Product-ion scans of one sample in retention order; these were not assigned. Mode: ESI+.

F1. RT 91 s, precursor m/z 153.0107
mzs: [97.007, 78.998, 140.980, 101.014, 141.016, 123.010, 118.018, 88.984, 150.963, 110.014, 109.013, 150.947, 104.991, 139.002, 99.014, 141.059, 78.013, 92.997, 124.979, 84.927, 79.021, 141.988]
intensities: [100, 62, 62, 47, 36, 31, 27, 23, 20, 18, 17, 16, 16, 14, 14, 13, 12, 11, 11, 11, 11, 10]

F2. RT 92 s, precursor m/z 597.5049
mzs: [528.499, 519.495, 498.500, 545.492, 321.932, 154.985, 451.492, 529.505, 136.972, 320.912, 565.971, 507.493, 152.950, 451.980, 172.991, 386.997, 236.961, 442.496, 453.903, 173.991, 249.001, 155.933]
intensities: [100, 49, 23, 15, 15, 12, 11, 10, 9, 9, 9, 9, 8, 8, 7, 7, 6, 6, 6, 6, 6, 6]

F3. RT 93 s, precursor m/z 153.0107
mzs: [97.007, 109.012, 141.016, 110.017, 78.996, 101.017, 140.985, 123.007, 106.975, 139.001, 141.988, 104.954, 124.004, 104.989, 79.022, 88.990, 114.004, 72.937, 89.941, 76.961, 124.983, 127.969]
intensities: [100, 42, 40, 39, 31, 29, 23, 19, 16, 16, 14, 14, 12, 12, 12, 9, 8, 7, 6, 6, 6, 6]

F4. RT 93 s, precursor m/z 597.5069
mzs: [528.497, 565.975, 519.997, 451.491, 519.495, 154.985, 545.974, 172.999, 545.494, 442.736, 331.934, 341.930, 325.035, 95.011, 454.930, 538.527, 498.498, 186.988, 530.988, 520.473, 299.925, 430.973]
intensities: [100, 25, 25, 21, 20, 18, 16, 12, 11, 11, 10, 9, 9, 9, 9, 8, 8, 8, 7, 7, 7, 7]

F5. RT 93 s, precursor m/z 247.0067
mzs: [159.007, 186.929, 187.003, 143.013, 143.983, 171.906, 153.896, 168.991, 168.919, 125.002, 141.004, 189.916, 108.914, 90.903, 204.939, 128.923, 185.007, 161.007, 126.004, 173.897, 110.902, 124.972]
intensities: [100, 81, 41, 35, 31, 25, 21, 21, 18, 14, 11, 10, 9, 9, 5, 5, 5, 4, 4, 4, 4, 3]

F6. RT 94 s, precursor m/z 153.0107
mzs: [97.007, 78.997, 104.996, 123.006, 110.022, 140.979, 101.013, 79.019, 141.016, 139.000, 108.986, 88.994, 122.970, 109.014, 118.015, 90.979, 114.996, 124.982, 141.981, 125.960, 92.987, 98.993]
intensities: [100, 71, 35, 33, 33, 32, 30, 29, 26, 22, 20, 16, 15, 14, 14, 13, 13, 12, 11, 10, 10, 9]

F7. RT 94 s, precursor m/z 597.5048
mzs: [528.493, 519.491, 529.002, 565.954, 529.492, 453.949, 537.506, 460.501, 451.998, 247.928, 136.974, 498.494, 170.956, 451.489, 135.976, 456.893, 472.491, 530.003, 516.513, 376.982, 154.985, 321.972]
intensities: [100, 36, 19, 18, 15, 15, 15, 13, 12, 12, 11, 11, 11, 10, 10, 9, 9, 9, 8, 8, 7, 7]

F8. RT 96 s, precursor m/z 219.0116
mzs: [159.007, 143.983, 140.996, 158.957, 125.974, 157.021, 201.012, 116.973, 99.001, 156.961, 142.974, 123.079, 144.989, 160.991]
intensities: [100, 32, 15, 14, 7, 4, 4, 3, 3, 3, 2, 2, 2, 2]

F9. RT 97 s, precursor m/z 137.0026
mzs: [95.009, 95.998, 86.993, 104.015, 77.988, 86.003, 116.005, 87.931, 107.000, 79.019, 96.995, 84.932, 76.998, 72.931, 100.002, 86.916, 109.005, 78.023, 93.964, 125.009, 77.902, 106.006]
intensities: [100, 75, 69, 47, 34, 19, 12, 8, 6, 5, 5, 4, 4, 4, 4, 4, 3, 3, 3, 3, 3, 3]

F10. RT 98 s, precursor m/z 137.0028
mzs: [86.992, 104.014, 95.009, 95.999, 86.004, 87.994, 116.003, 97.001, 90.947, 76.985, 69.982, 125.957, 95.109, 120.964, 87.928, 79.025, 77.988, 100.993, 93.127, 87.125, 118.998, 99.005]
intensities: [100, 90, 84, 83, 27, 16, 14, 12, 8, 7, 6, 6, 6, 5, 5, 4, 4, 4, 4, 3, 3, 3]

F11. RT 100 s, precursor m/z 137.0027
mzs: [95.009, 95.998, 86.993, 104.014, 86.004, 77.988, 116.006, 76.998, 99.004, 87.999, 97.004, 86.024, 102.950, 103.984, 78.988, 88.938, 94.897, 100.991, 109.975, 118.948, 90.000, 118.001]
intensities: [100, 77, 53, 50, 25, 24, 12, 10, 8, 7, 6, 5, 5, 4, 4, 4, 3, 3, 3, 3, 3, 3]

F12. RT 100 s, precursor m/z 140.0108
mzs: [97.008, 124.965, 80.990, 99.008, 125.972, 117.002, 78.996, 100.005, 110.984, 118.994, 124.999, 98.990, 108.970, 110.007, 119.014, 122.986, 106.972, 127.949, 106.954]
intensities: [100, 25, 25, 20, 19, 17, 16, 12, 10, 10, 10, 9, 9, 8, 8, 8, 8, 8, 4]

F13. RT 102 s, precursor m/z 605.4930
mzs: [170.958, 545.492, 152.949, 545.992, 188.967, 247.932, 137.922, 173.944, 536.483, 155.934, 565.974, 566.497, 575.492, 546.486, 566.952, 168.961, 150.951, 544.986, 489.484, 319.940, 431.958, 172.954]
intensities: [100, 93, 44, 26, 17, 14, 14, 14, 13, 13, 13, 12, 11, 7, 7, 7, 7, 6, 6, 6, 6, 6]

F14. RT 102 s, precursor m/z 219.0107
mzs: [159.006, 143.984, 158.958, 99.001, 125.975, 97.009, 200.997, 219.011, 134.952, 166.946, 145.981, 149.091, 119.936, 152.967, 161.989, 108.988, 161.002, 121.004, 143.924, 131.950, 127.008, 88.993]
intensities: [100, 40, 17, 12, 12, 7, 6, 5, 5, 4, 4, 4, 4, 4, 3, 3, 3, 3, 3, 3, 3, 2]

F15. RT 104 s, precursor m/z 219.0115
mzs: [159.007, 143.984, 140.998, 219.009, 97.007, 125.973, 158.954, 122.986, 99.004, 141.989, 145.987, 108.992, 134.958, 143.933, 150.957, 107.963, 179.011, 123.025, 90.949, 173.959, 145.047, 139.001]
intensities: [100, 34, 31, 28, 12, 10, 10, 8, 8, 7, 7, 6, 5, 5, 5, 4, 4, 3, 3, 3, 3, 3]

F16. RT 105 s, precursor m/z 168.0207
mzs: [108.018, 100.000, 101.997, 109.007, 138.018, 92.990, 101.000, 111.003, 138.989, 102.998, 110.001, 139.020, 90.947, 151.998, 69.997, 120.982, 137.940, 90.996, 91.983, 139.991, 74.010, 99.962]
intensities: [100, 51, 45, 36, 32, 29, 25, 19, 18, 16, 15, 9, 8, 7, 7, 6, 5, 5, 5, 5, 5, 4]

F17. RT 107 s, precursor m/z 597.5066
mzs: [528.496, 529.000, 136.975, 519.500, 507.496, 154.983, 498.499, 442.490, 537.506, 453.943, 545.950, 565.960, 194.951, 528.426, 247.937, 519.993, 172.994, 545.490, 528.781, 546.526, 170.962, 498.461]
intensities: [100, 62, 27, 22, 18, 15, 12, 11, 11, 10, 9, 9, 8, 8, 8, 8, 7, 7, 7, 7, 7, 7]

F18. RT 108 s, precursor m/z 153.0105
mzs: [97.008, 78.997, 141.016, 140.978, 110.019, 139.002, 101.013, 104.959, 108.986, 104.996, 118.015, 72.933, 109.013, 90.947, 123.008, 74.983, 124.988, 122.970, 96.894, 141.989, 90.977, 116.915]
intensities: [100, 42, 29, 19, 15, 15, 14, 13, 11, 10, 10, 8, 8, 8, 8, 8, 7, 6, 6, 5, 5, 5]

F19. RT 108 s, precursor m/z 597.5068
mzs: [528.499, 519.494, 172.994, 565.966, 528.990, 520.003, 545.991, 154.984, 499.004, 498.492, 529.498, 537.511, 155.935, 404.907, 321.932, 102.024, 520.170, 530.498, 137.924, 433.478, 442.487, 446.001]
intensities: [100, 31, 16, 15, 12, 10, 8, 8, 8, 7, 7, 7, 7, 6, 6, 6, 5, 5, 5, 5, 5, 4]

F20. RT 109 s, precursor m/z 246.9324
mzs: [186.929, 159.008, 187.003, 171.904, 143.010, 153.893, 90.903, 143.983, 140.996, 189.917, 168.993, 168.920, 124.999, 108.917, 127.991, 125.967, 204.940, 142.004, 172.904, 99.004, 160.012, 80.989]
intensities: [100, 98, 69, 64, 54, 46, 39, 39, 33, 32, 28, 24, 16, 9, 9, 8, 8, 6, 6, 6, 6, 5]

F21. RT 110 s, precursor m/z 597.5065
mzs: [528.497, 519.491, 537.503, 528.998, 172.996, 545.989, 247.931, 520.002, 507.508, 170.956, 545.959, 472.494, 545.494, 395.483, 498.490, 529.999, 529.255, 442.485, 451.505, 565.960, 566.934, 152.945]
intensities: [100, 28, 16, 15, 12, 12, 11, 11, 11, 10, 10, 9, 9, 8, 8, 8, 7, 7, 7, 7, 6, 6]

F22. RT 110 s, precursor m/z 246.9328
mzs: [159.007, 186.929, 153.894, 143.011, 187.002, 143.983, 171.907, 168.917, 140.997, 125.004, 168.991, 189.915, 108.914, 90.904, 126.927, 125.974, 97.006, 80.991, 118.910, 108.968, 229.130, 155.072]
intensities: [100, 79, 53, 48, 45, 44, 38, 32, 29, 27, 24, 16, 12, 10, 9, 7, 5, 4, 4, 4, 4, 4]

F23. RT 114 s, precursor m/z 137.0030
mzs: [95.008, 95.999, 86.993, 104.014, 77.988, 86.006, 116.006, 97.005, 99.005, 77.000, 71.006, 105.011, 89.967, 125.010, 134.919, 87.051, 87.992, 105.939, 79.022, 78.993, 102.951, 124.985]
intensities: [100, 85, 71, 63, 32, 17, 13, 10, 10, 8, 7, 7, 6, 5, 4, 4, 4, 4, 4, 3, 3, 3]

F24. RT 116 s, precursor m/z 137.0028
mzs: [95.009, 95.999, 86.994, 104.014, 86.003, 77.988, 87.991, 96.999, 76.998, 116.006, 102.949, 125.013, 78.990, 111.004, 80.010, 79.992, 95.951, 73.974, 95.042, 99.007, 121.971, 71.952]
intensities: [100, 58, 57, 43, 37, 21, 11, 9, 6, 6, 5, 5, 4, 3, 3, 3, 3, 3, 3, 3, 3, 3]

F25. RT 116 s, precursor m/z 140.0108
mzs: [99.003, 97.007, 124.966, 78.995, 117.016, 120.987, 80.994, 117.000, 125.932, 108.994, 137.949, 122.969, 88.994, 80.979, 125.005, 109.980, 126.986, 118.984, 110.006, 125.968, 108.972]
intensities: [100, 59, 37, 35, 20, 20, 19, 16, 15, 14, 13, 13, 12, 11, 11, 11, 11, 10, 10, 7, 6]

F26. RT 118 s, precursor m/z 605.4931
mzs: [170.959, 545.487, 152.947, 575.493, 565.967, 188.966, 545.980, 168.965, 566.482, 155.932, 137.925, 175.987, 173.947, 153.940, 154.946, 536.488, 266.928, 449.843, 544.987, 544.492, 575.990, 105.987]
intensities: [100, 70, 55, 20, 15, 12, 12, 12, 11, 10, 10, 7, 7, 6, 5, 5, 5, 5, 4, 4, 4, 4]

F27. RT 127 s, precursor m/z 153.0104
mzs: [97.007, 141.018, 104.994, 78.997, 140.979, 141.989, 101.016, 109.013, 123.010, 118.017, 88.992, 110.019, 104.956, 122.965, 127.001, 139.003, 138.930, 108.986, 136.935, 125.944, 92.010, 143.964]
intensities: [100, 65, 63, 62, 35, 30, 28, 22, 22, 18, 17, 14, 14, 13, 12, 10, 9, 8, 8, 8, 6, 6]

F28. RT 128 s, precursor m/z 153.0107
mzs: [97.007, 141.017, 110.019, 118.018, 104.996, 78.998, 140.979, 108.989, 132.014, 123.007, 101.015, 90.981, 79.021, 109.010, 104.958, 138.998, 124.987, 115.021, 108.959, 125.959, 106.993, 114.005]
intensities: [100, 49, 35, 34, 33, 32, 27, 27, 26, 22, 19, 19, 15, 11, 11, 10, 9, 7, 7, 7, 5, 5]

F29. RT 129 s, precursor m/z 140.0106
mzs: [97.007, 99.004, 78.996, 110.011, 101.993, 79.018, 80.994, 127.955, 124.964, 125.972, 109.009, 78.960, 122.984, 106.012, 88.992, 107.959]
intensities: [100, 70, 29, 26, 26, 22, 21, 19, 19, 18, 17, 14, 13, 12, 10, 7]

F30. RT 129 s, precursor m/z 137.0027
mzs: [86.993, 95.009, 95.999, 104.014, 77.986, 116.006, 86.001, 125.009, 76.999, 108.010, 80.013, 96.111, 72.939, 100.964, 87.922, 94.902, 107.000, 97.006, 78.997, 116.995, 103.915, 125.157]
intensities: [100, 73, 57, 49, 22, 20, 19, 11, 6, 5, 4, 4, 3, 3, 3, 3, 3, 3, 3, 3, 2, 2]

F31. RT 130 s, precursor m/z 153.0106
mzs: [97.007, 78.997, 123.008, 141.017, 139.002, 104.994, 88.992, 110.020, 118.017, 141.985, 101.011, 140.978, 111.023, 122.968, 118.977, 72.938, 79.020, 125.004, 120.990, 127.000, 100.993, 90.980]
intensities: [100, 37, 36, 35, 33, 28, 25, 24, 21, 19, 17, 16, 11, 11, 11, 10, 10, 10, 9, 8, 8, 7]

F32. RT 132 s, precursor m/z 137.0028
mzs: [95.008, 96.000, 86.993, 104.016, 77.987, 86.000, 97.000, 87.995, 102.952, 116.006, 94.985, 76.994, 87.924, 91.948, 96.977, 107.000, 79.969, 125.012, 99.011, 116.998, 87.962, 72.937]
intensities: [100, 78, 72, 49, 43, 22, 20, 13, 12, 10, 8, 8, 6, 6, 6, 6, 5, 5, 5, 4, 4, 4]

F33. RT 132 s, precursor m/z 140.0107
mzs: [97.008, 124.966, 99.005, 125.973, 88.992, 122.971, 106.958, 78.993, 90.991, 80.992, 110.009, 110.984, 79.023, 117.013, 125.004, 119.951, 137.028, 135.007, 122.020, 118.989, 104.961, 82.004]
intensities: [100, 48, 28, 23, 20, 19, 18, 17, 16, 15, 12, 12, 11, 11, 10, 10, 9, 9, 8, 7, 7, 6]

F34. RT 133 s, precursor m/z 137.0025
mzs: [95.009, 86.993, 95.998, 104.013, 77.987, 86.003, 116.006, 97.001, 102.953, 85.982, 87.994, 78.997, 107.998, 75.014, 88.969, 107.002, 77.954, 78.013, 88.992, 88.010, 71.009, 95.954]
intensities: [100, 47, 42, 37, 25, 15, 13, 9, 8, 4, 4, 4, 4, 3, 3, 3, 3, 3, 3, 3, 3, 3]

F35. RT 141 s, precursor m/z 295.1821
mzs: [295.180, 234.989, 130.065, 132.083, 184.076, 174.984, 252.141, 236.986, 108.080, 143.074, 172.076, 156.081, 196.112, 130.167, 167.068, 117.002, 208.112, 154.067, 185.073, 159.070, 79.020, 277.164]
intensities: [100, 58, 44, 31, 29, 29, 23, 21, 21, 17, 15, 15, 15, 14, 14, 14, 13, 13, 13, 13, 12, 12]

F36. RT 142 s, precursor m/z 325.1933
mzs: [325.193, 186.929, 307.183, 172.076, 171.906, 246.931, 168.917, 184.076, 253.133, 159.007, 160.076, 81.069, 187.001, 153.893, 143.012, 79.055, 247.007, 186.093, 158.061, 237.103, 90.903, 188.067]
intensities: [100, 17, 14, 11, 10, 10, 10, 9, 7, 7, 6, 6, 5, 5, 5, 4, 4, 4, 4, 3, 3, 3]

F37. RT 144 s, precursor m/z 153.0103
mzs: [78.996, 97.007, 141.015, 123.008, 110.019, 104.995, 140.979, 101.014, 118.017, 90.980, 74.930, 122.967, 109.011, 108.989, 88.993, 79.020, 122.991, 90.951, 117.054, 125.960, 96.963, 116.990]
intensities: [100, 96, 64, 50, 49, 33, 32, 32, 23, 22, 21, 20, 19, 17, 16, 10, 7, 7, 7, 7, 6, 6]

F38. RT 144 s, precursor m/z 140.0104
mzs: [99.003, 97.008, 124.963, 125.971, 101.994, 78.995, 80.993, 93.987, 88.963, 90.986, 78.963, 96.970, 122.947, 104.971, 108.990, 97.994, 106.955, 125.001, 109.941, 118.996]
intensities: [100, 55, 49, 27, 26, 20, 19, 17, 12, 10, 9, 9, 8, 8, 8, 7, 6, 6, 6, 6]

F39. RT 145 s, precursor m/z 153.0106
mzs: [97.008, 78.996, 141.017, 101.014, 140.984, 123.011, 104.994, 109.012, 90.975, 79.022, 110.017, 141.986, 106.991, 108.992, 137.025, 106.974, 118.984, 122.965, 87.901, 88.992, 135.926, 100.006]
intensities: [100, 52, 38, 36, 29, 26, 22, 21, 18, 18, 11, 11, 11, 10, 9, 9, 9, 8, 7, 7, 7, 7]

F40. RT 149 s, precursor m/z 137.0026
mzs: [95.009, 86.993, 95.999, 104.013, 77.988, 86.004, 116.007, 97.010, 125.010, 94.985, 110.919, 100.936, 79.020, 95.973, 87.998, 99.005, 117.005, 129.019, 118.948, 81.890, 78.992, 118.995]
intensities: [100, 96, 63, 56, 34, 33, 32, 12, 11, 8, 6, 6, 5, 5, 5, 4, 4, 4, 3, 3, 3, 3]

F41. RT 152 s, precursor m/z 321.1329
mzs: [321.131, 276.157, 290.138, 180.987, 221.079, 291.141, 261.145, 136.112, 136.981, 180.085, 167.068, 277.165, 213.043, 172.077, 161.058, 162.974, 230.108, 194.084, 167.032, 260.998, 260.120, 236.141]
intensities: [100, 8, 7, 6, 5, 5, 4, 4, 4, 4, 3, 3, 3, 3, 3, 3, 3, 3, 3, 3, 2, 2]

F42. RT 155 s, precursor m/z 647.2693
mzs: [351.141, 352.144, 319.117, 207.064, 249.110, 351.071, 177.049, 185.083, 149.021]
intensities: [100, 15, 14, 3, 2, 2, 2, 2, 2]

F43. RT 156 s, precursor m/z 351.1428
mzs: [351.141, 305.127, 279.116, 207.089, 134.922, 289.097, 175.058, 239.089, 108.055, 152.987, 140.096, 234.119, 333.123, 243.087, 128.053, 303.120, 209.086, 217.076, 172.097, 290.119, 185.053, 246.110]
intensities: [100, 43, 18, 17, 15, 14, 12, 12, 10, 10, 10, 9, 9, 9, 8, 8, 8, 8, 8, 7, 7, 7]

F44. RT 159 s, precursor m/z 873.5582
mzs: [873.560, 296.197, 113.094, 156.113, 227.164, 226.155, 380.253, 784.509, 157.117, 855.549, 126.104, 381.260, 254.172, 297.202, 785.522, 70.064, 184.136, 114.091, 138.103, 137.061, 95.084, 278.187]
intensities: [100, 14, 9, 9, 9, 6, 5, 3, 2, 2, 2, 2, 2, 1, 1, 1, 1, 1, 1, 1, 1, 1]

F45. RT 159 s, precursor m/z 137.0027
mzs: [95.009, 95.999, 86.992, 104.014, 77.988, 86.004, 76.998, 116.007, 80.011, 105.011, 125.011, 87.998, 118.947, 97.005, 102.951, 86.052, 109.988, 101.001, 91.962, 98.996, 113.006]
intensities: [100, 88, 44, 44, 31, 30, 15, 11, 10, 9, 9, 6, 5, 4, 4, 4, 3, 3, 3, 2, 2]

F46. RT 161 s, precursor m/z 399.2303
mzs: [339.209, 243.149, 399.230, 241.133, 201.103, 297.197, 340.211, 200.107, 242.143, 295.181, 201.140, 225.136, 158.097, 172.076, 227.116, 244.155, 269.131, 321.199, 296.164, 228.125, 303.173, 268.135]
intensities: [100, 58, 25, 18, 18, 17, 12, 11, 11, 8, 6, 5, 4, 4, 4, 4, 4, 4, 3, 3, 3, 3]

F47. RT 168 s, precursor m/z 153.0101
mzs: [97.007, 140.979, 78.996, 123.010, 101.014, 109.012, 110.022, 104.994, 90.978, 90.948, 114.008, 106.979, 74.930, 141.016, 137.927, 100.996, 138.983, 139.000, 116.912, 105.980, 125.004, 135.085]
intensities: [100, 69, 53, 40, 35, 24, 23, 19, 15, 14, 14, 13, 11, 9, 7, 7, 7, 6, 6, 6, 6, 6]

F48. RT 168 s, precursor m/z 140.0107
mzs: [99.004, 80.991, 97.006, 124.965, 88.992, 118.993, 125.972, 119.016, 101.994, 109.978, 106.013, 124.999, 129.967, 122.984]
intensities: [100, 66, 54, 44, 39, 39, 39, 30, 20, 20, 16, 15, 10, 9]

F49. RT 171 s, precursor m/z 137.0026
mzs: [86.993, 95.009, 95.999, 104.014, 86.002, 77.988, 116.006, 87.992, 76.998, 97.005, 87.928, 108.007, 107.992, 100.940, 125.011, 99.007, 105.003, 120.962, 78.995, 117.000, 92.993, 100.969]
intensities: [100, 86, 68, 46, 21, 20, 14, 13, 10, 8, 8, 5, 4, 4, 4, 4, 3, 3, 3, 3, 3, 2]

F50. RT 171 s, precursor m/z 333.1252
mzs: [305.129, 333.124, 289.099, 277.132, 275.117, 261.104, 306.137, 303.113, 304.120, 259.123, 217.090, 271.088, 290.103, 288.119, 249.101, 287.120, 276.126, 130.064, 285.103, 275.081, 276.088, 315.123]
intensities: [100, 80, 34, 24, 20, 16, 13, 12, 11, 10, 9, 7, 7, 7, 6, 6, 6, 6, 6, 5, 5, 5]

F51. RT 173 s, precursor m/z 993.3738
mzs: [265.097, 497.194, 335.140, 498.198, 266.100, 336.144, 249.102, 317.131, 237.100, 499.199, 238.105]
intensities: [100, 91, 53, 23, 17, 13, 10, 5, 4, 3, 2]

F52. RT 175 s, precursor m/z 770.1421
mzs: [301.071, 286.050, 657.100, 393.049, 302.075, 375.045, 639.090, 378.032, 360.014, 640.086, 658.097, 379.036, 361.038, 168.008, 394.041, 287.041]
intensities: [100, 27, 22, 20, 15, 14, 14, 8, 6, 5, 5, 4, 3, 3, 2, 2]

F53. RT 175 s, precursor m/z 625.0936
mzs: [625.095, 610.074, 567.055, 595.053, 611.073, 568.059, 596.047, 467.019, 612.084, 609.071, 325.187, 323.055, 597.051, 449.011, 585.077, 594.989, 291.107, 569.051, 213.126, 464.037, 511.083, 466.944]
intensities: [100, 43, 31, 19, 12, 10, 9, 8, 4, 3, 2, 2, 2, 2, 1, 1, 1, 1, 1, 1, 1, 1]

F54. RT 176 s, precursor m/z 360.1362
mzs: [314.130, 360.137, 315.133, 312.116, 313.117, 291.114, 107.048, 316.114, 317.113, 299.103, 269.108, 332.144, 287.116, 300.121, 130.067, 298.107, 116.047, 143.061, 105.032, 185.068, 297.103, 270.081]
intensities: [100, 68, 17, 12, 9, 8, 8, 8, 7, 6, 5, 5, 4, 4, 4, 3, 3, 3, 3, 3, 3, 2]

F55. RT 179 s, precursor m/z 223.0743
mzs: [152.989, 79.021, 123.015, 134.979, 104.011, 159.082, 213.080, 131.083, 215.024, 159.040, 91.054, 165.048, 133.099, 187.032, 95.008, 171.001, 196.082, 81.071, 201.057, 151.044, 116.065, 213.042]
intensities: [100, 96, 70, 59, 50, 46, 45, 40, 39, 39, 38, 38, 36, 35, 35, 33, 31, 30, 30, 30, 29, 28]

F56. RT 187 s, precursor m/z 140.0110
mzs: [99.003, 97.007, 124.964, 109.983, 93.980, 102.004, 117.013, 119.018, 75.963, 110.985, 78.996, 79.021]
intensities: [100, 80, 56, 37, 34, 30, 24, 21, 18, 17, 14, 12]

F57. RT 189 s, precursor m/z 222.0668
mzs: [79.021, 134.978, 201.052, 118.041, 115.007, 162.066, 123.013, 95.011, 145.976, 91.053, 152.990, 96.001, 170.999, 149.030, 107.050, 152.951, 187.068, 105.044, 173.093, 201.023, 84.960, 96.997]
intensities: [100, 48, 32, 30, 29, 28, 27, 27, 26, 25, 25, 23, 23, 22, 19, 19, 19, 19, 19, 18, 18, 18]

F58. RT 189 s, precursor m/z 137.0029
mzs: [95.009, 86.993, 95.998, 104.015, 86.002, 77.987, 97.002, 107.001, 116.005, 105.010, 108.010, 78.871, 86.953, 125.009, 74.908, 76.998, 102.949, 74.013, 118.996, 87.041, 90.946, 120.953]
intensities: [100, 85, 82, 53, 27, 21, 14, 13, 13, 8, 7, 7, 7, 5, 4, 4, 4, 4, 3, 3, 2, 2]

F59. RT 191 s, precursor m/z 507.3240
mzs: [507.322, 395.198, 323.177, 396.200, 324.179, 136.112, 172.075, 369.153, 160.073, 186.055]
intensities: [100, 71, 69, 18, 10, 10, 3, 2, 2, 1]

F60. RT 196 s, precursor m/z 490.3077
mzs: [490.310, 154.123, 110.097, 295.183, 111.081, 430.284, 155.126, 277.172, 431.287, 252.136, 132.084, 235.057, 172.078, 448.304, 296.186, 130.066, 207.066, 266.157, 278.183, 83.050, 108.075, 134.094]
intensities: [100, 88, 48, 30, 23, 10, 10, 9, 8, 8, 7, 6, 6, 6, 6, 5, 5, 4, 4, 3, 3, 3]

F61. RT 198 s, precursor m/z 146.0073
mzs: [95.008, 104.016, 134.922, 86.003, 70.957, 90.947, 86.993, 96.000, 108.963, 77.987, 137.937, 85.954, 116.908, 97.003, 135.918, 116.149, 104.909, 124.990, 123.991, 124.936, 71.929, 106.917]
intensities: [100, 69, 49, 47, 42, 41, 36, 30, 28, 26, 24, 22, 18, 17, 17, 17, 14, 11, 11, 11, 11, 10]

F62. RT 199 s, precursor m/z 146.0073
mzs: [95.010, 134.920, 104.015, 86.993, 95.997, 77.987, 86.004, 90.948, 97.006, 116.909, 88.967, 116.007, 94.114, 72.936, 118.908, 73.977, 88.913, 133.909, 87.907, 135.914, 72.891, 70.954]
intensities: [100, 78, 71, 61, 52, 44, 43, 39, 38, 23, 18, 17, 14, 13, 12, 12, 10, 10, 10, 10, 10, 10]

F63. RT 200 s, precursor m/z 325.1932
mzs: [325.191, 186.929, 171.905, 246.930, 307.181, 143.015, 189.915, 187.000, 168.918, 188.927, 253.130, 172.078, 153.884, 188.069, 204.939, 159.006, 210.093, 186.089, 81.069, 159.062, 160.076, 168.083]
intensities: [100, 24, 21, 16, 14, 11, 10, 10, 8, 8, 6, 6, 5, 5, 5, 4, 4, 4, 4, 4, 4, 4]

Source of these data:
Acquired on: Maxis II HD Bruker q-TOF
Sample: run type: standard
Dataset: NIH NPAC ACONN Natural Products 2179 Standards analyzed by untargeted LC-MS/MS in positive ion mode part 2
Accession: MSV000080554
